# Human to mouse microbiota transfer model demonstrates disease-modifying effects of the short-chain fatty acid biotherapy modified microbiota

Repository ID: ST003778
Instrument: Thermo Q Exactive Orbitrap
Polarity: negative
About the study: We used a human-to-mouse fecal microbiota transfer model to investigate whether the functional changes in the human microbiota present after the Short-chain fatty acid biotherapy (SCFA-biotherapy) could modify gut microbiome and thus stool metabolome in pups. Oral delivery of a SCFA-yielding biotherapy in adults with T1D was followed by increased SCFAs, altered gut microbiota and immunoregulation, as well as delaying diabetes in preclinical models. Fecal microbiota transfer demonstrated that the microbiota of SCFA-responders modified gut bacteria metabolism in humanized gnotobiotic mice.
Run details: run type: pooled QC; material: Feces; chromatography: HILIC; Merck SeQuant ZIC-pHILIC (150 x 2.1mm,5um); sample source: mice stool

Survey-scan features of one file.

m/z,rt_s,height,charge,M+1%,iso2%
239.056,1038,1.7e6,-,-,-
101.024,1038,3.3e5,-,-,-
203.056,1038,3.3e5,-,-,-
152.986,1039,5.5e5,-,-,-
959.309,1039,3.0e5,-,-,-
185.009,1040,5.1e5,-,-,-
356.065,1040,3.6e5,-,-,-
249.007,1040,2.8e5,-,-,-
423.198,1041,2.7e5,-,-,-
308.154,1042,8.2e5,-,-,-
226.036,1043,5.7e5,-,-,-
828.270,1043,2.8e5,-,-,-
275.136,1044,9.0e5,1,10,-
179.056,1044,8.3e5,1,8,-
461.189,1044,6.7e5,1,27,-
182.997,1045,5.5e5,-,-,-
411.108,1045,3.9e5,1,22,-
329.133,1045,3.4e5,-,-,-
251.140,1046,3.8e5,-,-,-
289.140,1046,3.1e5,-,-,-
420.156,1047,2.6e6,1,18,5
351.098,1047,7.0e5,1,15,-
398.193,1047,4.9e5,1,25,-
190.051,1048,4.6e5,-,-,-
989.320,1049,4.0e5,1,43,-
335.062,1050,3.3e5,1,16,-
278.045,1051,4.6e5,-,-,-
382.112,1051,4.6e5,-,-,-
307.013,1051,3.0e5,-,-,-
424.195,1052,3.1e5,-,-,-
258.062,1056,3.2e5,-,-,-
268.058,1056,2.7e5,-,-,-
275.089,1057,8.4e5,1,13,-
436.193,1057,3.3e5,-,-,-
456.136,1058,7.1e5,1,20,-
188.020,1058,4.8e5,-,-,-
197.012,1058,2.8e5,-,-,-
236.023,1060,1.3e6,1,7,5
213.007,1061,9.1e5,-,-,-
251.023,1061,5.5e5,-,-,-
261.073,1061,4.2e5,-,-,-
305.034,1062,2.0e6,1,11,4
270.062,1062,2.8e5,-,-,-
319.162,1063,1.8e6,1,15,-
225.086,1063,5.8e5,1,10,-
295.049,1063,5.7e5,1,12,-
333.141,1063,4.0e5,1,20,-
233.114,1064,1.4e6,1,11,-
534.157,1065,2.7e5,-,-,-
260.125,1070,2.7e5,-,-,-
454.205,1071,2.8e6,1,23,4
262.994,1071,2.6e5,-,-,-
377.168,1072,4.5e5,1,17,-
246.062,1073,8.6e5,1,8,-
305.147,1073,4.1e5,-,-,-
237.040,1074,1.0e6,-,-,-
369.067,1074,7.0e5,1,11,-
358.090,1074,2.7e5,-,-,-
379.093,1076,7.5e5,1,11,-
205.035,1076,3.4e5,-,-,-
152.986,1078,7.5e5,-,-,-
178.965,1078,7.0e5,1,6,-
274.057,1080,4.9e5,-,-,-
263.041,1081,4.0e5,1,10,-
225.040,1081,3.7e5,-,-,-
379.172,1082,2.7e5,1,16,-
380.076,1083,7.7e5,1,15,-
480.202,1084,3.5e5,-,-,-
479.199,1086,1.5e6,-,-,-
225.007,1089,1.6e6,1,8,5
243.018,1089,1.4e6,1,7,5
199.969,1089,1.3e6,-,-,-
189.088,1089,5.9e5,-,-,-
96.960,1090,8.1e5,-,-,-
339.087,1090,2.9e5,-,-,-
359.124,1092,4.0e5,1,28,-
381.108,1094,1.1e6,-,-,-
96.960,1096,1.3e6,-,-,-
168.981,1100,1.3e6,1,4,5
217.976,1101,2.8e5,-,-,-
96.960,1102,1.8e6,-,-,-
740.494,1102,3.0e5,-,-,-
713.473,1102,2.8e5,1,43,-
357.140,1102,6.4e5,-,-,-
514.324,1103,9.5e5,1,30,-
244.167,1103,7.5e5,-,-,-
241.002,1103,5.6e5,1,8,6
253.002,1103,4.1e5,1,9,-
154.015,1103,2.9e5,-,-,-
487.305,1104,9.0e5,1,32,39
244.046,1104,6.5e5,1,9,-
96.960,1105,2.1e6,-,-,-
297.064,1105,3.3e5,-,-,-
189.040,1105,2.8e5,-,-,-
90.971,1113,2.0e6,-,-,-
286.024,1114,3.0e5,-,-,-
173.009,1118,1.1e6,1,8,-
88.988,1118,5.7e5,-,-,-
129.019,1118,3.8e5,-,-,-
281.032,1118,6.2e5,-,-,-
